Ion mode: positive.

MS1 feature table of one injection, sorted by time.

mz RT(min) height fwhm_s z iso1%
686.647 16.23 1.9e1 5 - -
215.132 16.23 1.6e1 3 - -
653.675 16.23 1.2e1 4 - -
142.104 16.23 5.1e0 4 - -
604.582 16.24 3.8e1 11 - -
182.967 16.24 3.3e1 9 - -
110.022 16.24 1.3e1 7 - -
587.525 16.24 1.2e1 3 - -
453.789 16.24 1.2e1 4 - -
524.511 16.24 2.3e1 2 - -
509.468 16.24 1.5e1 4 - -
643.233 16.24 1.1e1 4 - -
658.608 16.25 2.4e1 5 - -
607.599 16.25 2.3e1 3 - -
498.497 16.25 1.5e1 5 - -
675.658 16.25 1.1e1 3 - -
365.106 16.25 1.1e1 6 - -
668.595 16.25 1.0e1 4 - -
564.554 16.26 4.1e1 21 - -
146.981 16.26 4.1e1 21 - -
632.605 16.26 3.4e1 8 - -
636.641 16.26 3.1e1 4 - -
141.964 16.26 2.8e1 6 - -
508.490 16.26 1.7e1 3 - -
611.643 16.26 1.0e1 4 - -
337.330 16.27 4.3e1 4 - -
588.544 16.27 2.7e1 4 - -
570.602 16.27 1.3e1 4 - -
642.562 16.27 1.0e1 4 - -
578.564 16.28 4.6e1 7 - -
595.606 16.28 2.4e1 5 - -
581.578 16.28 2.2e1 6 - -
715.196 16.28 1.6e1 5 - -
625.656 16.28 1.5e1 5 - -
290.207 16.28 1.0e1 3 - -
243.886 16.29 3.2e1 15 - -
522.504 16.29 2.6e1 6 - -
647.633 16.29 1.6e1 2 - -
142.990 16.29 1.3e1 7 - -
482.445 16.29 1.0e1 4 - -
634.628 16.30 3.4e1 6 - -
576.543 16.30 2.9e1 5 - -
102.085 16.30 2.1e1 4 - -
506.467 16.30 1.2e1 4 - -
573.487 16.30 1.2e1 5 - -
492.442 16.30 1.1e1 4 - -
624.631 16.30 3.1e1 8 - -
662.659 16.30 2.7e1 6 - -
560.521 16.30 2.6e1 3 - -
572.526 16.30 1.8e1 5 - -
600.548 16.30 1.8e1 4 - -
494.813 16.30 1.1e1 5 - -
744.703 16.30 6.1e0 4 - -
622.626 16.31 3.2e1 4 - -
512.512 16.31 2.2e1 3 - -
141.000 16.31 2.0e1 5 - -
927.252 16.31 1.3e1 3 - -
136.021 16.31 1.3e1 7 - -
480.453 16.31 1.2e1 5 - -
100.961 16.31 6.1e0 8 - -
124.085 16.31 6.1e0 3 - -
540.557 16.32 2.4e1 5 - -
406.330 16.32 1.8e1 3 - -
250.178 16.32 1.4e1 7 - -
558.503 16.32 1.2e1 2 - -
618.600 16.33 4.7e1 13 - -
143.965 16.33 3.7e1 5 - -
574.537 16.33 2.7e1 9 - -
565.561 16.33 2.2e1 5 - -
555.564 16.33 1.7e1 5 - -
141.991 16.33 1.4e1 5 - -
443.328 16.33 1.2e1 5 - -
517.456 16.33 7.6e0 6 - -
630.586 16.34 2.3e1 8 - -
623.638 16.34 1.4e1 4 - -
171.154 16.34 1.2e1 5 - -
566.574 16.35 4.7e1 7 - -
536.518 16.35 3.0e1 10 - -
577.533 16.35 1.7e1 3 - -
599.540 16.35 1.0e1 4 - -
638.662 16.35 2.0e1 8 - -
453.789 16.35 1.5e1 5 - -
673.649 16.35 1.2e1 3 - -
170.100 16.35 1.1e1 6 - -
569.582 16.35 1.0e1 5 - -
648.643 16.36 2.9e1 13 - -
112.516 16.36 1.7e1 7 - -
105.956 16.36 1.3e1 5 - -
100.076 16.36 6.1e0 4 - -
606.596 16.37 4.1e1 10 - -
551.538 16.37 2.6e1 11 - -
413.276 16.37 2.5e1 3 - -
610.630 16.37 2.4e1 11 - -
273.170 16.37 2.4e1 6 - -
524.506 16.37 2.4e1 5 - -
676.660 16.37 1.7e1 4 - -
139.990 16.38 4.5e1 16 - -
636.650 16.38 3.5e1 4 - -
563.528 16.38 2.4e1 4 - -
282.227 16.38 7.5e0 6 - -
578.567 16.39 3.8e1 6 - -
550.527 16.39 3.0e1 3 - -
635.625 16.39 2.6e1 5 - -
625.199 16.39 2.2e1 3 - -
605.586 16.39 2.0e1 3 - -
560.515 16.39 1.8e1 9 - -
310.308 16.39 1.4e1 4 - -
147.935 16.39 1.1e1 10 - -
124.088 16.39 9.8e0 5 - -
319.301 16.39 6.1e0 4 - -
594.598 16.40 4.3e1 20 - -
590.570 16.40 3.2e1 7 - -
602.559 16.40 2.9e1 7 - -
510.506 16.40 1.9e1 7 - -
611.616 16.40 1.2e1 4 - -
732.761 16.40 9.1e0 7 - -
592.573 16.41 3.7e1 6 - -
596.600 16.41 3.4e1 6 - -
554.552 16.41 2.9e1 3 - -
548.519 16.41 2.7e1 3 - -
567.574 16.41 1.8e1 4 - -
102.082 16.41 1.8e1 5 - -
674.673 16.41 1.8e1 10 - -
186.986 16.41 1.6e1 3 - -
615.562 16.41 1.4e1 5 - -
639.662 16.41 1.3e1 6 - -
245.884 16.41 1.3e1 6 - -
571.510 16.41 1.3e1 4 - -
580.570 16.41 3.7e1 4 - -
273.178 16.41 2.2e1 4 - -
688.664 16.41 2.1e1 6 - -
553.560 16.41 1.7e1 10 - -
582.601 16.42 2.9e1 5 - -
534.506 16.42 2.6e1 4 - -
182.966 16.42 2.1e1 3 - -
149.022 16.42 1.8e1 4 - -
649.666 16.42 1.4e1 3 - -
680.712 16.42 1.0e1 5 - -
393.313 16.42 8.1e0 6 - -
624.196 16.43 2.6e1 7 - -
549.511 16.43 2.3e1 6 - -
532.485 16.43 1.3e1 6 - -
443.327 16.43 1.3e1 3 - -
639.204 16.43 1.3e1 7 - -
301.146 16.43 1.0e1 5 - -
146.983 16.44 4.1e1 12 - -
546.501 16.44 1.8e1 8 - -
569.575 16.44 1.3e1 7 - -
620.612 16.45 3.5e1 14 - -
618.604 16.45 2.5e1 4 - -
607.600 16.45 2.2e1 5 - -
662.669 16.45 2.2e1 8 - -
625.207 16.45 2.2e1 3 - -
525.511 16.45 1.9e1 4 - -
223.994 16.45 1.3e1 3 - -
236.165 16.45 1.0e1 4 - -
574.528 16.46 2.6e1 9 - -
588.548 16.46 2.3e1 4 - -
642.592 16.46 1.5e1 5 - -
708.720 16.46 1.1e1 5 - -
545.473 16.46 8.1e0 3 - -
173.089 16.46 6.7e0 3 - -
566.563 16.46 4.1e1 4 - -
143.965 16.46 2.7e1 6 - -
646.630 16.46 2.7e1 8 - -
616.583 16.46 2.3e1 3 - -
540.538 16.46 2.2e1 7 - -
638.228 16.46 1.6e1 5 - -
186.978 16.46 1.3e1 4 - -
113.022 16.46 1.1e1 5 - -
530.485 16.46 7.1e0 5 - -
624.208 16.47 3.3e1 5 - -
413.271 16.47 2.1e1 4 - -
506.462 16.47 9.1e0 5 - -
567.564 16.48 2.6e1 4 - -
550.528 16.49 4.0e1 6 1 40
103.958 16.49 2.7e1 24 - -
140.993 16.49 2.3e1 7 - -
609.621 16.49 1.8e1 9 - -
592.586 16.50 4.1e1 9 - -
565.557 16.50 1.9e1 8 - -
406.334 16.51 2.1e1 5 - -
633.597 16.51 1.1e1 4 - -
588.539 16.52 2.8e1 3 - -
184.987 16.52 2.7e1 7 - -
616.573 16.52 2.6e1 4 - -
690.705 16.52 1.4e1 4 - -
600.543 16.52 1.2e1 5 - -
525.528 16.52 9.1e0 3 - -
434.342 16.52 7.1e0 3 - -
105.959 16.52 1.5e1 7 - -
112.515 16.52 7.1e0 6 - -
273.172 16.54 2.6e1 4 - -
610.620 16.54 2.3e1 2 1 48
589.547 16.54 2.2e1 4 - -
113.014 16.54 1.3e1 3 - -
533.498 16.54 9.8e0 4 - -
568.584 16.55 2.6e1 5 - -
273.167 16.55 2.6e1 6 - -
703.687 16.55 1.4e1 4 - -
